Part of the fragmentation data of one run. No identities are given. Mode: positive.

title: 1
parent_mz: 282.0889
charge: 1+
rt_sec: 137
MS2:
{68.0498, 4}
{70.0654, 3}
{92.0494, 16}
{108.0444, 31}
{109.0477, 6}
{110.0599, 4}
{122.0713, 6}
{124.0869, 67}
{125.0905, 12}
{157.0153, 4}
{158.0067, 42}
{159.0104, 6}
{199.0052, 4}
{204.0439, 6}
{205.0468, 10}
{206.0390, 100}
{207.0426, 13}
{213.1135, 8}
{241.0157, 18}
{259.0260, 30}
{277.0363, 3}
{282.0894, 20}

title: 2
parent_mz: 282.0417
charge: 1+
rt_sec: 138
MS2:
{68.0497, 3}
{92.0495, 18}
{93.0525, 3}
{108.0444, 32}
{109.0478, 6}
{110.0601, 4}
{122.0713, 6}
{124.0870, 67}
{125.0907, 12}
{156.0109, 3}
{157.0153, 5}
{158.0069, 46}
{159.0106, 5}
{199.0054, 4}
{204.0440, 6}
{205.0471, 10}
{206.0391, 100}
{207.0425, 13}
{213.1138, 7}
{241.0158, 23}
{259.0261, 38}
{277.0358, 3}

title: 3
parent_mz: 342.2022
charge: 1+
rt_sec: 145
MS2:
{67.0547, 4}
{70.0654, 50}
{86.0965, 100}
{89.0600, 20}
{95.0853, 4}
{99.0442, 7}
{103.0754, 5}
{116.0707, 94}
{133.0858, 12}
{140.1070, 17}
{145.1223, 7}
{158.1176, 73}
{185.0923, 30}
{199.1809, 45}
{227.1759, 14}
{239.1493, 14}
{285.1010, 5}
{296.1953, 22}
{299.1959, 5}
{301.0723, 5}
{325.1765, 4}
{342.1996, 72}

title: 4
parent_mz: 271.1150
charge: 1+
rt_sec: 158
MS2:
{99.0442, 3}
{135.0804, 3}
{153.0703, 2}
{159.0805, 3}
{165.0700, 7}
{174.9902, 2}
{183.0805, 6}
{193.0636, 4}
{193.1224, 3}
{195.1018, 2}
{211.0054, 5}
{211.0755, 7}
{213.0432, 2}
{221.0604, 2}
{229.0160, 7}
{231.0541, 9}
{235.1333, 3}
{247.0264, 51}
{248.0291, 14}
{249.0642, 3}
{265.0362, 2}
{271.1160, 100}

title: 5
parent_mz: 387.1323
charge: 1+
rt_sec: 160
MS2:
{140.0684, 3}
{213.0436, 23}
{231.0541, 100}
{232.0578, 3}
{247.0264, 15}
{249.0646, 42}
{387.1344, 30}

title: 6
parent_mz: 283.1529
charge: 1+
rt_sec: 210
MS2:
{71.0494, 14}
{93.0699, 13}
{95.0491, 11}
{95.0856, 12}
{97.0647, 9}
{99.0441, 46}
{101.0597, 25}
{109.0649, 9}
{119.0857, 10}
{123.0806, 10}
{125.0599, 9}
{137.0962, 23}
{155.1067, 11}
{163.1118, 9}
{165.0910, 22}
{183.1017, 66}
{187.1118, 10}
{205.1224, 34}
{223.1331, 39}
{247.1329, 36}
{265.1431, 57}
{283.1512, 100}

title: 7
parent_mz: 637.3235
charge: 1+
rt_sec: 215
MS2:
{271.1439, 6}
{285.1595, 3}
{329.1501, 3}
{343.1656, 34}
{344.1734, 100}
{345.1774, 9}
{469.2573, 7}
{512.2396, 4}
{637.3239, 14}

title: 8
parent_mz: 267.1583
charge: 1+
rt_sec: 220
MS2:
{81.0700, 39}
{93.0699, 29}
{95.0493, 37}
{95.0856, 48}
{99.0442, 45}
{107.0491, 47}
{107.0852, 39}
{109.0650, 42}
{111.0805, 29}
{119.0856, 30}
{121.0651, 31}
{121.1013, 34}
{145.1013, 38}
{149.0962, 31}
{151.0751, 41}
{163.1120, 27}
{189.1279, 39}
{191.1064, 38}
{209.1173, 66}
{231.1377, 40}
{249.1482, 67}
{267.1562, 100}

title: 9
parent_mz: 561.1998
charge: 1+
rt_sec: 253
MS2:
{125.0965, 4}
{179.0014, 5}
{197.0122, 43}
{215.0228, 17}
{295.0849, 37}
{313.0952, 12}
{323.0800, 100}
{324.0836, 7}
{341.0905, 11}

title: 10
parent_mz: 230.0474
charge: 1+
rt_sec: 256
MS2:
{67.0546, 4}
{72.9373, 10}
{90.9475, 8}
{109.1012, 6}
{130.9789, 66}
{146.9738, 26}
{148.9896, 100}
{164.9845, 8}
{187.0050, 14}
{189.0209, 5}
{205.0158, 38}
{207.0314, 67}
{208.0348, 3}
{213.0542, 3}

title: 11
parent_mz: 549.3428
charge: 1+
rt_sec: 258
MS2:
{227.1544, 3}
{285.1590, 2}
{299.1748, 41}
{300.1824, 100}
{301.1859, 8}
{424.2594, 7}
{425.2672, 11}
{549.3438, 30}

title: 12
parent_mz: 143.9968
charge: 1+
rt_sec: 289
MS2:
{56.9653, 11}
{70.0128, 13}
{79.0181, 100}
{81.0145, 2}
{84.9598, 12}
{88.0232, 67}
{97.0284, 4}
{102.9702, 4}
{121.9662, 5}
{122.0193, 9}

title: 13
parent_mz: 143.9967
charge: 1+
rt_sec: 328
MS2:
{56.9652, 11}
{70.0128, 12}
{79.0180, 100}
{81.0143, 2}
{84.9597, 7}
{88.0232, 65}
{97.0283, 3}
{121.9661, 7}
{122.0192, 6}

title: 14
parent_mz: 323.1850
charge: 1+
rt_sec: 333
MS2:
{57.0703, 67}
{67.0546, 29}
{69.0701, 26}
{71.0858, 32}
{81.0700, 37}
{83.0856, 23}
{85.0649, 63}
{93.0700, 32}
{95.0855, 35}
{99.0805, 30}
{107.0856, 24}
{109.1009, 28}
{119.0855, 24}
{153.0910, 35}
{179.0702, 27}
{179.1058, 21}
{195.1016, 23}
{207.1015, 25}
{221.1171, 64}
{259.1691, 29}
{287.1637, 58}
{323.1824, 100}

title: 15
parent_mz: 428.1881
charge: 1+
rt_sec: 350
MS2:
{56.9653, 3}
{57.0704, 3}
{71.0495, 3}
{81.0700, 2}
{91.0542, 3}
{93.0699, 12}
{95.0858, 3}
{99.0440, 8}
{105.0334, 3}
{111.0805, 3}
{136.9209, 3}
{149.0595, 2}
{149.0957, 3}
{154.9321, 12}
{172.9428, 49}
{190.9533, 52}
{208.9636, 2}
{323.1195, 22}
{341.1306, 100}
{342.1340, 7}
{359.1417, 13}
{364.1469, 5}

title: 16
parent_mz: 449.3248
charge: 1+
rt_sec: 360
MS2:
{67.0545, 29}
{69.0701, 26}
{71.0858, 34}
{81.0700, 55}
{83.0856, 33}
{89.0596, 26}
{93.0699, 33}
{95.0854, 50}
{97.1011, 44}
{105.0698, 23}
{107.0855, 42}
{109.1010, 42}
{119.0851, 26}
{121.1010, 29}
{125.0960, 45}
{133.1012, 27}
{147.1167, 27}
{159.1171, 24}
{165.1273, 30}
{261.2213, 23}
{413.3055, 64}
{431.3169, 100}

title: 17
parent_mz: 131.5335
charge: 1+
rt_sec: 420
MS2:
{78.9989, 2}
{87.0041, 11}
{88.0043, 100}
{89.0020, 19}
{97.0096, 66}
{98.0072, 12}
{100.0143, 3}
{106.0148, 3}
{111.0202, 4}
{113.9637, 4}
{115.9641, 25}
{116.9722, 5}
{117.9595, 5}

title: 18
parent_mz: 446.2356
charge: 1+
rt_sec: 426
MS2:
{165.0913, 6}
{177.0289, 13}
{179.0679, 43}
{180.0714, 7}
{231.0400, 5}
{233.0904, 3}
{259.0340, 39}
{260.0374, 7}
{287.1017, 12}
{288.1041, 2}
{315.0961, 47}
{316.1001, 12}
{333.1070, 14}
{334.1110, 3}
{343.1649, 17}
{344.1679, 5}
{345.1797, 3}
{371.1600, 11}
{372.1632, 5}
{389.1703, 47}
{390.1740, 16}
{446.2363, 100}

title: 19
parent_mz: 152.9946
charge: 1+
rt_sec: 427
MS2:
{78.9988, 7}
{88.0043, 100}
{88.0232, 17}
{89.0020, 81}
{97.0096, 77}
{98.0073, 56}
{100.0143, 22}
{101.0114, 19}
{106.0151, 6}
{106.9895, 6}
{109.0194, 6}
{111.0203, 20}
{111.0795, 5}
{112.0179, 17}
{115.9641, 27}
{116.9724, 6}
{117.9595, 19}
{133.9747, 18}
{135.9702, 10}
{138.9801, 11}
{140.9755, 8}
{152.9950, 14}

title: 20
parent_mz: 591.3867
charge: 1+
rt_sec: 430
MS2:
{89.0598, 7}
{94.1058, 2}
{95.0856, 3}
{105.0337, 39}
{106.0370, 3}
{133.0860, 5}
{163.0756, 100}
{164.0791, 14}
{226.0168, 3}
{247.2950, 3}
{263.8274, 3}
{267.2228, 3}
{333.8823, 3}
{345.2143, 3}
{463.1387, 3}
{591.3887, 83}

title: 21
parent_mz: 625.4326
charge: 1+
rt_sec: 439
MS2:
{57.0703, 4}
{71.0858, 4}
{81.0702, 4}
{83.0857, 2}
{89.0597, 3}
{95.0858, 5}
{97.1011, 2}
{105.0336, 34}
{106.0371, 6}
{107.0856, 2}
{109.1010, 3}
{123.1168, 2}
{133.0862, 2}
{147.1168, 3}
{159.1168, 3}
{161.1325, 3}
{163.0755, 100}
{164.0789, 25}
{381.3520, 9}
{399.3615, 6}
{409.3477, 6}
{427.3571, 14}

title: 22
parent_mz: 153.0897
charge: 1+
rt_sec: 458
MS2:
{78.9989, 5}
{88.0043, 80}
{89.0020, 75}
{90.0006, 7}
{97.0095, 54}
{98.0073, 53}
{100.0143, 24}
{101.0113, 18}
{109.0197, 6}
{110.0713, 43}
{111.0202, 19}
{111.0791, 100}
{112.0179, 18}
{112.0879, 7}
{115.9640, 20}
{117.9595, 16}
{124.0869, 12}
{133.9746, 14}
{135.9701, 12}
{138.9800, 9}
{140.9754, 8}
{153.0901, 10}

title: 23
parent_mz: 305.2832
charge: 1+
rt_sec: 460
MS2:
{55.0547, 19}
{57.0704, 34}
{67.0546, 48}
{69.0702, 29}
{71.0859, 19}
{79.0544, 26}
{81.0337, 100}
{81.0701, 47}
{83.0856, 19}
{91.0544, 31}
{93.0698, 34}
{95.0856, 61}
{97.1012, 19}
{107.0855, 21}
{109.1012, 28}
{119.0854, 36}
{121.1011, 31}
{123.0805, 21}
{123.1167, 18}
{133.1012, 29}
{147.1167, 19}
{305.2817, 63}

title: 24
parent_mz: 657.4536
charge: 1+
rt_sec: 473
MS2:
{57.0704, 5}
{63.9628, 5}
{71.0858, 6}
{81.0703, 7}
{85.1013, 5}
{89.0597, 19}
{133.0862, 6}
{601.7796, 5}
{657.4550, 100}

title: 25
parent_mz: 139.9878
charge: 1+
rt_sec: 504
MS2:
{56.9653, 2}
{57.9353, 13}
{58.0292, 4}
{71.0607, 2}
{98.0713, 27}
{98.9612, 7}
{99.0553, 11}
{116.9719, 100}
{122.0713, 16}
{139.9880, 9}

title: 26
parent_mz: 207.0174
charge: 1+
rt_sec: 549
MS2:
{83.0604, 8}
{84.9597, 2}
{115.9641, 100}
{116.9719, 6}
{122.0711, 2}
{124.0869, 6}
{133.9746, 45}
{148.0869, 12}
{156.9904, 9}
{165.1136, 24}
{165.9911, 12}
{166.0975, 10}
{184.0017, 14}
{190.0974, 6}

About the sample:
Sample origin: Homo sapiens
Acquired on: Q Exactive
Preparation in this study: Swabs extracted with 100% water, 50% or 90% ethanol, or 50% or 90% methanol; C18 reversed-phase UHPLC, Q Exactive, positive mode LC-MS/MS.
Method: C18 RP-UHPLC Q Exactive positive
Material: feces
Dose: 1 mg feces
Project: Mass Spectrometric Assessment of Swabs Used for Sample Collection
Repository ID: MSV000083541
